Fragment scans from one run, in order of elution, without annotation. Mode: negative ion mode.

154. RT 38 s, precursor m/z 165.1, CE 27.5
<masses>75.0 85.0 99.0 128.9 147.0 164.9</masses>
<heights>78 25 22 370 1000 137</heights>

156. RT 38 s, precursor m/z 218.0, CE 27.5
<masses>168.0</masses>
<heights>1000</heights>

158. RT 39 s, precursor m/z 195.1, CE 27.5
<masses>75.0 99.0 128.9 159.0 176.9</masses>
<heights>26 59 1000 160 369</heights>

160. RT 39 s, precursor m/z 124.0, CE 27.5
<masses>124.0</masses>
<heights>1000</heights>

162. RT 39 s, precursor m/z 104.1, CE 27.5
<masses>74.0 104.0</masses>
<heights>18 1000</heights>

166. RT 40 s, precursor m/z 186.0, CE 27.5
<masses>91.0 92.0 93.1 104.1 114.9 116.0 117.9 121.9 122.9 123.9 135.0 140.9 146.0 147.0 147.9 149.1 154.0 155.0 164.9 166.1 167.1 168.0</masses>
<heights>173 218 203 88 93 188 108 138 121 278 85 184 190 557 423 140 85 140 102 620 1000 446</heights>

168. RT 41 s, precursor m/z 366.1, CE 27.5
<masses>113.0 118.9 143.0 161.0 179.0 179.9 184.1 185.0 186.1 245.0 276.1 279.9 281.0 304.1 306.0 307.1 311.0 320.9 321.9 346.3 347.0 348.0</masses>
<heights>36 47 55 78 1000 52 36 173 324 39 96 48 108 42 60 43 45 80 38 32 41 44</heights>

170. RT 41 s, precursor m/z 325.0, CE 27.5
<masses>113.0 119.0 127.0 143.0 145.0 161.0 179.0</masses>
<heights>26 29 33 32 1000 34 498</heights>

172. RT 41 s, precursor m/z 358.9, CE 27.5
<masses>171.0 173.2 179.1 209.1 220.9 239.1 241.7 269.1 272.5 273.2 273.9 274.9 276.0 289.1 290.0 292.9 296.9 302.1 314.0 315.0 341.1 342.3</masses>
<heights>308 100 962 86 295 197 264 387 101 521 1000 398 108 112 99 83 94 157 289 84 410 82</heights>

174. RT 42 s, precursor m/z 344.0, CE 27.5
<masses>164.0</masses>
<heights>1000</heights>

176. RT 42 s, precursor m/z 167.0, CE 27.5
<masses>123.9 125.0 166.9</masses>
<heights>480 21 1000</heights>

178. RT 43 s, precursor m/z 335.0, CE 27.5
<masses>167.1</masses>
<heights>1000</heights>

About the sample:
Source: Rattus norvegicus
Acquired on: Thermo Q Exactive Orbitrap
Material: brain tissue
Method: negative mode, reversed phase C18-PFP
Sample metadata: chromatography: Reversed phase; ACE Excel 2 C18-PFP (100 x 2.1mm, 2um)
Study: Cocaine administration and withdrawal
